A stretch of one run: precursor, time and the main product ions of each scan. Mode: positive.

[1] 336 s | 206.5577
Peak|M/Z|RA
1|105.034|999
2|106.040|50
3|107.046|49
4|110.071|67
5|125.983|55
6|147.985|48
7|150.990|51
8|160.992|141
9|177.040|52
10|179.001|113
11|184.184|45
12|186.040|63
13|187.115|57
14|190.094|55
15|195.049|650
16|195.127|65
17|196.054|71
18|197.012|232
19|197.054|48
20|198.015|51
21|199.004|48
22|204.056|215
23|205.051|48

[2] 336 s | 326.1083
Peak|M/Z|RA
1|86.068|71
2|91.059|94
3|105.034|596
4|106.035|143
5|111.083|67
6|128.068|70
7|139.108|70
8|149.060|686
9|149.088|84
10|150.064|113
11|155.080|82
12|167.025|73
13|175.117|78
14|197.112|76
15|197.132|67
16|201.045|125
17|207.048|71
18|213.058|109
19|219.174|67
20|226.217|186
21|247.158|87
22|263.204|87
23|270.100|97
24|279.240|66
25|308.281|73
26|309.250|105
27|318.679|68
28|326.108|999

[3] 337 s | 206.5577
Peak|M/Z|RA
1|82.117|43
2|105.034|999
3|106.039|71
4|111.116|37
5|135.116|38
6|145.107|46
7|151.114|41
8|160.991|236
9|162.011|35
10|162.949|35
11|164.998|33
12|177.039|72
13|178.999|115
14|180.008|33
15|184.187|61
16|186.040|41
17|189.062|35
18|189.092|33
19|195.049|690
20|196.125|54
21|197.010|206
22|204.055|280
23|205.020|38

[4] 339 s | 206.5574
Peak|M/Z|RA
1|81.034|129
2|95.085|89
3|100.990|97
4|104.916|100
5|105.034|999
6|106.036|75
7|107.038|71
8|128.071|104
9|132.975|67
10|142.159|97
11|144.000|78
12|147.988|83
13|160.991|144
14|161.996|75
15|178.107|97
16|179.002|276
17|180.007|130
18|188.139|66
19|189.073|81
20|189.128|89
21|195.050|806
22|196.047|118
23|197.013|276
24|197.045|77
25|199.046|100
26|204.057|799

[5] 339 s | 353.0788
Peak|M/Z|RA
1|105.032|306
2|119.099|300
3|121.103|558
4|123.114|329
5|131.083|629
6|149.095|341
7|149.139|294
8|152.069|288
9|153.054|311
10|155.149|294
11|163.152|294
12|167.073|364
13|167.109|306
14|169.161|347
15|173.133|341
16|175.132|323
17|189.120|353
18|207.103|323
19|209.154|288
20|223.168|564
21|243.214|670
22|255.221|294
23|261.214|353
24|317.204|347
25|319.228|452
26|331.193|400
27|337.238|411
28|353.079|999

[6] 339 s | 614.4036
Peak|M/Z|RA
1|125.093|62
2|135.116|41
3|137.134|40
4|143.080|43
5|149.060|107
6|177.037|39
7|207.132|53
8|213.164|41
9|219.100|49
10|227.128|59
11|252.266|89
12|253.275|47
13|264.268|72
14|265.256|54
15|280.261|58
16|282.280|999
17|283.285|287
18|286.025|48
19|300.292|656
20|300.340|47
21|301.296|194
22|302.358|44
23|334.090|39
24|341.174|40
25|384.272|45
26|392.260|60
27|581.337|54
28|595.409|47

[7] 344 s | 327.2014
Peak|M/Z|RA
1|83.087|999
2|85.102|508
3|93.068|535
4|95.086|543
5|97.067|535
6|114.095|552
7|123.085|675
8|137.096|535
9|149.061|973
10|153.056|508
11|159.121|701
12|176.104|500
13|179.005|500
14|193.125|561
15|197.112|535
16|209.050|570
17|211.105|622
18|226.776|605
19|249.190|649
20|256.105|605
21|257.105|570
22|286.102|543
23|305.135|535
24|313.160|570
25|316.150|561
26|318.178|535
27|319.940|570
28|325.239|543

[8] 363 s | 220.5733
Peak|M/Z|RA
1|77.038|77
2|101.092|69
3|105.035|999
4|106.037|120
5|117.006|94
6|120.924|62
7|130.983|75
8|132.977|77
9|137.882|121
10|150.983|64
11|160.993|309
12|179.000|265
13|180.012|80
14|191.015|117
15|192.950|60
16|197.015|124
17|198.016|139
18|200.066|107
19|201.003|70
20|203.219|69
21|206.194|85
22|209.023|62
23|209.065|963
24|209.116|82
25|210.066|125
26|215.023|374
27|216.024|62
28|218.068|158

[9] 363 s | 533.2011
Peak|M/Z|RA
1|93.070|21
2|97.102|20
3|102.070|21
4|105.033|242
5|106.043|21
6|135.118|20
7|158.027|24
8|160.992|46
9|163.075|242
10|164.079|31
11|164.850|23
12|179.001|45
13|197.014|25
14|235.792|25
15|341.062|23
16|357.227|36
17|362.129|999
18|362.249|21
19|363.129|163
20|364.120|63
21|386.852|23
22|399.110|24
23|472.201|21
24|503.137|417
25|504.142|94
26|505.142|27
27|513.309|33
28|525.883|27

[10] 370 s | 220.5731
Peak|M/Z|RA
1|77.042|89
2|95.087|100
3|105.005|73
4|105.033|999
5|106.040|106
6|107.042|106
7|108.042|75
8|108.972|99
9|129.027|91
10|138.988|85
11|148.993|81
12|160.992|211
13|163.015|82
14|163.077|181
15|173.049|75
16|179.002|371
17|180.001|255
18|191.017|92
19|192.991|98
20|197.010|421
21|198.016|95
22|200.062|91
23|203.128|80
24|208.967|80
25|209.065|783
26|210.070|95
27|215.023|265
28|218.067|254

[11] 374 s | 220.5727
Peak|M/Z|RA
1|80.927|55
2|85.994|94
3|95.089|86
4|99.079|60
5|105.034|894
6|106.036|136
7|107.052|99
8|130.999|64
9|157.049|88
10|160.991|398
11|161.013|92
12|161.995|88
13|163.076|460
14|164.075|227
15|173.054|64
16|175.003|72
17|175.040|72
18|179.001|177
19|196.061|72
20|197.013|230
21|198.017|80
22|200.062|168
23|209.005|95
24|209.067|999
25|210.066|77
26|215.022|139
27|218.071|233
28|219.029|75

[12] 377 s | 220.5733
Peak|M/Z|RA
1|81.074|111
2|99.085|111
3|105.034|999
4|106.036|137
5|123.045|89
6|123.118|77
7|132.974|108
8|150.979|200
9|160.991|150
10|161.988|97
11|163.077|216
12|164.080|80
13|179.003|221
14|179.045|143
15|182.037|77
16|191.030|96
17|197.012|446
18|198.017|84
19|200.054|90
20|201.056|118
21|202.055|103
22|209.064|501
23|212.984|85
24|215.021|190
25|216.025|80
26|217.027|103
27|218.071|84
28|219.029|92

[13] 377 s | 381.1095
Peak|M/Z|RA
1|105.068|243
2|121.106|229
3|127.117|312
4|129.072|270
5|137.143|257
6|139.146|238
7|155.087|440
8|162.102|229
9|163.088|252
10|163.106|225
11|187.115|275
12|193.091|390
13|194.164|275
14|195.118|229
15|220.166|257
16|227.178|247
17|250.196|358
18|255.170|220
19|280.237|220
20|307.241|298
21|339.164|229
22|339.270|247
23|341.217|435
24|359.227|609
25|360.246|321
26|361.187|229
27|379.309|257
28|381.108|999

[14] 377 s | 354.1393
Peak|M/Z|RA
1|89.058|197
2|95.054|238
3|97.102|182
4|102.068|291
5|104.875|185
6|105.033|802
7|126.134|220
8|163.075|999
9|163.111|208
10|164.084|242
11|199.051|193
12|199.124|231
13|207.140|216
14|215.139|201
15|232.098|242
16|233.092|288
17|254.248|519
18|292.204|220
19|295.934|185
20|296.139|193
21|307.091|204
22|312.182|189
23|331.311|212
24|337.219|189
25|337.321|220
26|338.765|212
27|345.100|189
28|354.141|836

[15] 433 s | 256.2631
Peak|M/Z|RA
1|81.077|64
2|85.108|68
3|87.041|59
4|87.109|76
5|95.083|90
6|97.063|57
7|97.106|68
8|107.087|71
9|111.078|64
10|115.076|139
11|116.109|64
12|126.097|61
13|136.120|93
14|139.117|102
15|149.138|82
16|153.127|62
17|157.126|60
18|163.077|70
19|167.143|68
20|169.161|62
21|172.095|60
22|173.106|69
23|190.113|85
24|200.194|57
25|216.117|60
26|219.213|106
27|237.224|185
28|256.265|999

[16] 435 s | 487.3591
Peak|M/Z|RA
1|101.066|63
2|103.137|57
3|133.085|54
4|136.118|56
5|137.134|55
6|227.130|79
7|233.076|108
8|241.212|54
9|244.145|65
10|245.234|58
11|259.095|55
12|263.240|78
13|325.286|75
14|405.360|62
15|406.356|77
16|442.350|66
17|451.336|58
18|453.367|91
19|455.354|85
20|459.368|56
21|466.657|63
22|468.377|70
23|469.332|120
24|471.349|107
25|480.014|55
26|485.252|56
27|485.334|127
28|487.360|999

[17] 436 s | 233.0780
Peak|M/Z|RA
1|87.044|145
2|105.034|74
3|130.088|65
4|151.036|102
5|172.099|257
6|172.187|20
7|173.102|91
8|192.098|84
9|215.084|72
10|233.078|999

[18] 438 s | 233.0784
Peak|M/Z|RA
1|81.928|9
2|110.079|104
3|117.053|118
4|122.887|9
5|130.084|81
6|158.087|102
7|170.859|54
8|172.097|254
9|173.102|128
10|173.125|109
11|177.095|50
12|179.106|64
13|188.003|90
14|190.113|35
15|203.996|76
16|215.098|54
17|218.127|81
18|228.057|31
19|233.078|999

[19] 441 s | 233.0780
Peak|M/Z|RA
1|86.059|126
2|87.044|200
3|88.045|86
4|105.032|80
5|127.002|101
6|172.095|221
7|175.064|120
8|188.003|69
9|204.112|107
10|215.127|105
11|216.114|107
12|233.078|999

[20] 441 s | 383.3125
Peak|M/Z|RA
1|83.089|60
2|101.056|55
3|101.076|70
4|105.070|47
5|113.059|53
6|114.052|59
7|139.038|48
8|179.072|51
9|199.801|60
10|209.237|45
11|217.977|47
12|237.131|51
13|239.141|55
14|239.169|57
15|275.259|50
16|279.845|47
17|283.241|50
18|310.312|53
19|312.192|50
20|324.204|51
21|336.281|55
22|339.340|52
23|353.717|56
24|365.250|63
25|365.302|53
26|365.336|50
27|381.382|129
28|383.313|999

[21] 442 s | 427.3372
Peak|M/Z|RA
1|107.071|43
2|136.125|44
3|137.094|46
4|160.126|57
5|167.068|48
6|173.134|47
7|175.156|59
8|225.077|62
9|227.180|72
10|237.168|48
11|238.219|51
12|253.189|46
13|254.101|45
14|261.166|47
15|269.238|45
16|287.210|67
17|324.330|79
18|376.328|46
19|378.877|48
20|381.313|78
21|381.345|45
22|382.317|53
23|386.313|53
24|393.346|56
25|410.334|44
26|411.324|75
27|411.369|51
28|427.337|999

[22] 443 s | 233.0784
Peak|M/Z|RA
1|86.110|103
2|87.042|101
3|118.958|10
4|133.965|76
5|141.981|68
6|143.835|84
7|163.101|111
8|172.097|179
9|173.102|183
10|176.081|43
11|190.108|47
12|192.117|95
13|200.141|103
14|222.809|33
15|231.151|93
16|233.080|999

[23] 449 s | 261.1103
Peak|M/Z|RA
1|85.064|77
2|86.103|100
3|95.087|68
4|131.006|60
5|139.115|68
6|167.027|97
7|191.088|68
8|191.146|63
9|203.114|56
10|203.171|62
11|219.141|62
12|227.163|24
13|232.074|54
14|240.129|11
15|242.074|53
16|243.884|38
17|244.120|82
18|244.170|44
19|244.742|24
20|246.933|50
21|259.108|48
22|259.220|103
23|261.113|999

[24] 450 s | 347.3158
Peak|M/Z|RA
1|83.084|436
2|89.057|639
3|109.105|406
4|113.133|406
5|133.087|503
6|133.110|421
7|151.056|368
8|151.095|999
9|151.122|353
10|152.099|458
11|181.065|526
12|189.174|413
13|197.015|376
14|214.091|353
15|227.193|376
16|233.074|346
17|233.196|458
18|245.252|398
19|251.204|360
20|301.139|406
21|324.240|353
22|327.200|346
23|328.183|443
24|331.257|390
25|335.258|360
26|345.207|466
27|345.239|360
28|347.311|894

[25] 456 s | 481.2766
Peak|M/Z|RA
1|89.060|165
2|133.086|86
3|138.093|229
4|149.092|85
5|149.134|83
6|153.167|99
7|177.119|165
8|191.115|86
9|199.127|96
10|221.147|136
11|277.283|88
12|301.145|98
13|329.166|98
14|385.215|93
15|401.332|93
16|423.336|89
17|433.158|98
18|436.386|131
19|443.351|155
20|445.364|92
21|451.695|99
22|461.366|196
23|462.370|95
24|465.382|88
25|466.387|190
26|479.255|178
27|479.333|134
28|481.273|999

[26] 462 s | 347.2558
Peak|M/Z|RA
1|133.103|63
2|151.095|132
3|152.101|90
4|162.097|86
5|163.078|84
6|165.075|82
7|166.147|54
8|169.081|105
9|181.156|84
10|193.105|119
11|203.185|103
12|226.229|115
13|233.080|61
14|234.122|130
15|249.109|59
16|257.134|96
17|261.250|113
18|273.265|65
19|287.203|92
20|299.296|94
21|301.287|107
22|303.191|105
23|305.241|98
24|307.220|96
25|311.227|77
26|314.328|69
27|327.322|107
28|347.257|999

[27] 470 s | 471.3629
Peak|M/Z|RA
1|105.032|36
2|109.097|42
3|110.071|34
4|121.103|37
5|144.877|40
6|151.110|38
7|173.136|36
8|215.133|35
9|219.147|58
10|250.189|39
11|251.156|37
12|252.127|37
13|279.226|36
14|293.211|35
15|297.177|44
16|297.257|38
17|304.297|37
18|312.269|40
19|314.215|41
20|332.272|47
21|373.709|41
22|427.360|48
23|433.357|38
24|453.341|49
25|455.355|36
26|461.347|38
27|469.364|81
28|471.365|999

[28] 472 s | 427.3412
Peak|M/Z|RA
1|109.100|142
2|119.086|77
3|121.068|70
4|121.102|110
5|123.114|120
6|134.105|76
7|136.086|73
8|147.116|135
9|149.130|107
10|150.145|74
11|253.160|89
12|253.195|77
13|284.289|73
14|299.268|80
15|324.332|77
16|325.285|69
17|393.354|86
18|398.474|70
19|408.332|117
20|409.359|101
21|410.350|72
22|411.309|82
23|411.362|99
24|412.360|76
25|424.389|85
26|425.282|93
27|425.327|166
28|427.338|999

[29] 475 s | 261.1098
Peak|M/Z|RA
1|107.085|757
2|151.046|999
3|163.086|821
4|184.098|145
5|187.083|789
6|200.073|258
7|227.166|645
8|236.877|709
9|243.089|677

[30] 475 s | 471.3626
Peak|M/Z|RA
1|95.085|43
2|109.103|54
3|121.102|49
4|133.093|59
5|161.132|51
6|171.101|45
7|191.178|45
8|203.105|46
9|215.131|45
10|217.203|69
11|218.206|51
12|239.135|49
13|250.161|48
14|275.132|50
15|313.258|44
16|318.718|46
17|379.336|52
18|382.314|50
19|429.380|57
20|441.829|54
21|452.359|44
22|453.342|86
23|454.337|84
24|468.347|76
25|469.331|105
26|469.361|130
27|469.403|108
28|471.367|999

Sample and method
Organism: Homo sapiens
Instrument: maXis (Bruker Daltonics maXis series)
Preparation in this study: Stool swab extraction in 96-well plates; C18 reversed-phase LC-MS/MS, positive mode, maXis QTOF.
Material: human stool
Data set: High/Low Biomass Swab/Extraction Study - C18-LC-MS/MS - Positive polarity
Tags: HighBiomass, LowBiomass
